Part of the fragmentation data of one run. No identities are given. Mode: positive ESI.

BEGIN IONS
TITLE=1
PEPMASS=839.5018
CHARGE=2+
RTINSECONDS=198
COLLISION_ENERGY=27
544.333 100
485.260 58
545.337 22
146.981 21
486.264 13
173.500 8
339.286 8
86.096 4
184.073 4
1065.686 3
END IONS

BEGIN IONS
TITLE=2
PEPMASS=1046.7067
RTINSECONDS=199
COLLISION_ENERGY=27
184.072 100
185.075 25
485.261 16
544.334 14
186.076 13
545.337 13
486.264 12
146.981 11
523.355 8
524.358 8
END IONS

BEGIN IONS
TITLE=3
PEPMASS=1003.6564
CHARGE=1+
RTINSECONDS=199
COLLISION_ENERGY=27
184.072 100
185.075 19
524.269 8
523.355 8
186.076 6
524.358 6
522.351 5
END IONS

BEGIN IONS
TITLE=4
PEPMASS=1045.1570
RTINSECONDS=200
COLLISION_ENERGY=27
184.072 100
185.075 11
522.352 10
523.355 10
485.261 3
END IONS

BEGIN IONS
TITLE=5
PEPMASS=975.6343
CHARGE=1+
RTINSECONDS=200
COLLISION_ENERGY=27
184.072 100
496.336 32
104.106 18
522.351 8
478.326 8
END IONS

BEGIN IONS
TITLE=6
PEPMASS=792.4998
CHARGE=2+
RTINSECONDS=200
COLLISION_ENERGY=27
544.333 100
485.260 79
459.245 37
518.318 34
104.106 32
146.981 32
545.337 21
173.502 18
486.263 17
339.287 12
END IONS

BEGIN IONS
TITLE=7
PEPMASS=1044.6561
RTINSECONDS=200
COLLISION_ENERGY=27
184.072 100
185.075 10
522.352 10
523.355 9
END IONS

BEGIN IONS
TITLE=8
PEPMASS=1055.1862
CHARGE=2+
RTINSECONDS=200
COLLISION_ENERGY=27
544.333 100
184.072 86
485.260 53
522.352 34
104.106 21
545.337 16
146.981 14
198.088 10
86.096 8
523.356 7
END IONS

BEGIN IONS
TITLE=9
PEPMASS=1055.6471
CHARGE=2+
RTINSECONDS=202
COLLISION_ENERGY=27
544.334 100
485.260 55
184.072 44
545.337 22
146.981 17
104.106 13
522.352 12
486.265 10
339.287 8
86.096 6
END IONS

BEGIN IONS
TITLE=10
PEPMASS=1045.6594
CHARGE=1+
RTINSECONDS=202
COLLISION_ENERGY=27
184.072 100
485.261 22
544.334 21
185.076 17
146.981 10
523.355 8
522.352 6
524.358 5
86.096 5
186.076 5
END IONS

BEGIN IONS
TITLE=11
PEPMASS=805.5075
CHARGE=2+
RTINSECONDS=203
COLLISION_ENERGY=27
544.333 100
485.260 78
146.981 31
545.337 23
486.264 15
339.287 12
86.096 8
END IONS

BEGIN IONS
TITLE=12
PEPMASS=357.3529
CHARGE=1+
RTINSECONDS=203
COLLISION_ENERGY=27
357.353 100
339.342 3
106.086 1
88.075 1
END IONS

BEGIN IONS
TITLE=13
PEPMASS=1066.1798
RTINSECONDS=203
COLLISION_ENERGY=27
485.260 100
544.334 98
146.981 36
339.287 14
545.337 12
486.264 10
86.096 9
361.269 3
END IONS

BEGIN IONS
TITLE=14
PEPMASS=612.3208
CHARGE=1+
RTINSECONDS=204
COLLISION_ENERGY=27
485.260 100
544.333 69
146.981 50
339.287 23
86.096 11
361.269 4
END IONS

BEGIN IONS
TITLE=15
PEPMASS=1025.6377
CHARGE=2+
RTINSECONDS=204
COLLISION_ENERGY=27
545.336 100
544.333 69
546.340 63
486.263 45
485.260 41
487.266 25
184.072 21
146.981 17
524.268 14
173.504 9
END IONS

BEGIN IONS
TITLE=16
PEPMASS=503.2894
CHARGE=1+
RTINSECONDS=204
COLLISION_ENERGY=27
340.290 100
460.248 89
164.007 68
120.965 63
133.100 19
503.290 17
339.287 12
362.272 11
459.245 9
134.104 8
END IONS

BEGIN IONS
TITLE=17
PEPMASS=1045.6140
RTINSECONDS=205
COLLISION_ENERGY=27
184.072 100
485.260 34
544.334 30
185.076 15
146.981 14
523.355 8
339.287 6
545.337 6
522.352 6
86.096 5
END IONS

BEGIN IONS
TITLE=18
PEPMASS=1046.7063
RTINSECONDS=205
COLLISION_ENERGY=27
184.072 100
485.260 53
544.334 44
545.337 39
486.264 39
146.981 36
185.076 25
339.287 12
186.076 11
86.096 9
END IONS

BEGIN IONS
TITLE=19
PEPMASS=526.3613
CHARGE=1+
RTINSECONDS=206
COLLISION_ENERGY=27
186.076 100
184.072 96
185.076 65
187.080 38
133.085 17
89.059 12
188.081 9
327.199 6
526.364 4
508.355 4
END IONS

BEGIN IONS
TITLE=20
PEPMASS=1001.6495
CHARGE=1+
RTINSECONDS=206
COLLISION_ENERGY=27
184.072 100
522.352 14
504.341 4
END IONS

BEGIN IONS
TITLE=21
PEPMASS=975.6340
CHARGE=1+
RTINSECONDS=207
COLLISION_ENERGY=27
184.072 100
496.336 33
104.106 19
478.326 10
522.353 8
END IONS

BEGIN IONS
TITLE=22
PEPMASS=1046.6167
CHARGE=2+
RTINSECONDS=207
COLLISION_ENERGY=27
544.333 100
545.337 83
184.072 75
485.260 72
486.264 43
146.981 23
523.355 20
185.075 18
173.497 17
524.359 16
END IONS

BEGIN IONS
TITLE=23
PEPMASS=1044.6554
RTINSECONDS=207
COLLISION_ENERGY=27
184.072 100
185.076 10
522.352 10
523.355 9
485.260 4
544.334 4
END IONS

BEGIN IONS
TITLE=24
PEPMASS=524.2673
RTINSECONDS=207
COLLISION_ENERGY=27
184.072 100
185.075 40
186.076 29
END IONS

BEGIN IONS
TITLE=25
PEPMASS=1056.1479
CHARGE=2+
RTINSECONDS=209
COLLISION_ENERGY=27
544.333 100
485.260 57
545.337 20
146.981 17
486.262 10
173.502 10
339.286 7
184.072 7
104.106 6
86.096 4
END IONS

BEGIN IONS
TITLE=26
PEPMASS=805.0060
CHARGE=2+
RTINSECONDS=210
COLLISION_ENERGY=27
544.333 100
485.260 74
146.981 27
545.337 12
339.287 10
486.263 7
86.096 6
104.106 5
173.497 5
361.268 3
END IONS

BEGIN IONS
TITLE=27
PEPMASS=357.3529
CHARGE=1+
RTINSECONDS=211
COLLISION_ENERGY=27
357.353 100
339.342 3
106.086 2
88.075 1
END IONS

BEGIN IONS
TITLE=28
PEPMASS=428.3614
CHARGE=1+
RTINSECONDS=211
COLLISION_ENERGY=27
428.361 100
85.028 57
86.031 18
309.276 9
87.032 7
369.288 6
144.101 2
267.257 2
END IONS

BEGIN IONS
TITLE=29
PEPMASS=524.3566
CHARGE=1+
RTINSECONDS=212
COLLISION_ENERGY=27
184.072 100
185.075 40
186.076 28
104.106 8
524.358 5
506.348 4
END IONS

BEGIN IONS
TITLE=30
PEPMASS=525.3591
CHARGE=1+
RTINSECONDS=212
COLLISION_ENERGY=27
184.072 100
186.076 62
185.076 54
187.080 14
104.106 14
525.361 8
105.110 6
507.350 6
340.290 5
86.096 4
END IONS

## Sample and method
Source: Helicoverpa armigera
Instrument: Thermo Fusion Tribrid Orbitrap
Material: whole larvae
Medium: artificial diet
Time: mid response (12-24 h)
Method: positive mode
Treatment: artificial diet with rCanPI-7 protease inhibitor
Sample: sample source: Mid
Study: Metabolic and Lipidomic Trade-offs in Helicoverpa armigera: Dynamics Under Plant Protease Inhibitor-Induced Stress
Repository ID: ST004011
